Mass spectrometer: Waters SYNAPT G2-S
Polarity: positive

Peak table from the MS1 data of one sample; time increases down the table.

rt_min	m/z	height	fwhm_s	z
17.00	614.165	4.1e2	9	-
17.03	391.045	5.0e2	11	-
17.04	459.465	6.2e2	17	-
17.06	1174.308	7.4e2	2	-
17.07	948.275	4.8e2	4	-
17.08	141.034	5.1e2	11	-
17.09	1134.287	7.4e2	21	-
17.10	537.157	6.4e2	7	-
17.10	603.051	3.7e2	5	-
17.12	1059.277	7.3e2	1	-
17.12	338.042	5.7e2	19	-
17.12	713.048	5.4e2	13	-
17.12	1192.057	4.5e2	3	-
17.13	1174.313	8.9e2	9	-
17.13	763.201	4.5e2	7	-
17.13	712.050	3.6e2	3	-
17.13	537.153	8.4e2	14	-
17.13	984.253	8.0e2	4	-
17.13	1196.058	4.4e2	5	-
17.13	799.231	3.6e2	7	-
17.13	950.260	7.1e2	13	1
17.15	552.050	4.6e2	5	-
17.19	714.049	4.4e2	9	1
17.21	910.237	6.2e2	6	-
17.21	875.244	8.8e2	12	-
17.22	605.048	6.6e2	14	1
17.22	550.614	5.9e2	14	-
17.22	710.188	4.1e2	3	-
17.22	1194.055	3.6e2	9	-
17.22	362.362	4.2e2	1	-
17.22	450.037	5.5e2	7	-
17.23	609.046	5.0e2	4	-
17.25	1198.049	3.7e2	4	-
17.27	160.042	5.7e2	3	-
17.27	1194.057	5.4e2	3	-
17.27	391.044	5.1e2	12	-
17.27	710.192	5.0e2	3	-
17.28	950.272	4.5e2	3	-
17.28	129.034	4.3e2	7	-
17.29	1024.286	5.7e2	7	-
17.29	515.533	4.9e2	3	-
17.29	1098.311	5.5e2	2	-
17.29	1095.283	5.1e2	4	-
17.29	258.274	4.7e2	3	-
17.30	712.056	4.7e2	5	-
17.30	985.252	4.0e2	3	1
17.32	658.050	3.7e2	18	-
17.33	876.243	6.0e2	5	-
17.33	799.226	4.3e2	4	-
17.33	909.250	4.2e2	3	-
17.34	836.213	5.0e2	3	-
17.34	800.232	4.0e2	5	-
17.34	450.038	6.2e2	10	-
17.34	552.048	4.2e2	2	-
17.34	1174.299	3.9e2	8	-
17.34	910.244	4.1e2	4	-
17.35	550.617	5.2e2	9	-
17.35	876.250	5.4e2	8	-
17.36	495.056	4.7e2	5	-
17.36	1097.313	4.6e2	4	-
17.38	688.191	5.3e2	7	-
17.38	355.063	5.1e2	5	-
17.38	1133.292	7.5e2	9	-
17.38	713.056	5.0e2	9	-
17.41	613.173	8.0e2	6	-
17.41	1024.287	5.1e2	5	-
17.41	362.361	3.8e2	5	-
17.42	552.049	4.6e2	6	-
17.42	182.186	4.0e2	6	-
17.42	763.196	3.9e2	5	-
17.42	712.051	4.1e2	5	-
17.45	459.465	7.0e2	3	-
17.47	1194.052	5.3e2	4	-
17.47	951.267	4.4e2	5	1
17.47	240.263	7.9e2	6	-
17.49	1058.271	8.6e2	13	-
17.49	1175.307	3.9e2	5	-
17.49	242.280	5.7e2	3	-
17.49	711.055	5.0e2	2	-
17.50	950.260	7.4e2	4	-
17.50	503.034	5.3e2	2	-
17.50	1097.307	8.7e2	2	-
17.50	1133.280	6.4e2	3	1
17.50	1099.299	5.6e2	2	-
17.50	607.051	6.3e2	1	-
17.50	391.048	4.0e2	4	-
17.51	799.235	5.1e2	5	-
17.51	554.045	4.1e2	6	-
17.51	1196.048	3.7e2	2	-
17.51	550.051	5.4e2	2	-
17.51	1024.293	5.2e2	2	1
17.51	552.047	4.2e2	4	-
17.51	1192.065	4.1e2	6	-
17.51	910.237	7.9e2	5	-
17.51	1194.064	6.3e2	4	-
17.52	614.165	5.6e2	4	-
17.52	658.052	5.2e2	4	-
17.52	1025.275	5.3e2	7	-
17.55	836.227	5.2e2	3	-
17.55	1174.316	3.9e2	3	-
